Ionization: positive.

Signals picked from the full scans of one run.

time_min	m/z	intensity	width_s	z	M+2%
15.72	740.507	3.7e1	3	-	-
15.72	958.624	2.7e1	5	-	-
15.72	140.992	2.6e1	5	-	-
15.72	181.123	2.6e1	4	-	-
15.72	927.256	2.4e1	3	1	-
15.73	282.274	5.9e1	28	-	-
15.73	600.407	5.4e1	5	-	-
15.73	182.190	2.7e1	14	-	-
15.73	381.236	2.5e1	4	-	-
15.74	229.136	4.6e1	4	-	-
15.74	715.460	4.8e1	6	-	-
15.74	182.961	4.3e1	17	-	-
15.74	745.442	3.7e1	4	-	-
15.74	409.373	3.4e1	9	-	-
15.74	970.612	3.4e1	3	1	-
15.74	684.197	2.3e1	7	-	-
15.75	688.446	2.7e1	2	-	-
15.75	111.518	2.5e1	10	-	-
15.75	732.548	2.4e1	8	-	-
15.75	488.226	2.4e1	9	-	-
15.76	338.274	5.9e1	7	-	-
15.76	756.552	5.4e1	10	-	-
15.76	758.560	5.0e1	20	-	-
15.76	395.221	4.5e1	5	-	-
15.76	637.616	3.5e1	4	-	-
15.76	811.485	3.2e1	6	-	-
15.76	583.423	3.0e1	4	-	-
15.76	677.363	2.6e1	7	-	-
15.76	445.310	2.5e1	8	-	-
15.77	784.574	5.9e1	12	-	-
15.77	578.264	4.8e1	7	-	-
15.77	607.291	4.2e1	8	-	-
15.77	579.269	3.2e1	6	-	-
15.77	489.340	2.6e1	15	-	-
15.78	780.522	7.4e1	13	-	-
15.78	487.222	6.5e1	10	-	-
15.78	578.259	5.1e1	5	-	-
15.78	715.194	4.5e1	23	-	-
15.78	975.564	4.1e1	8	-	-
15.78	190.955	3.6e1	6	-	-
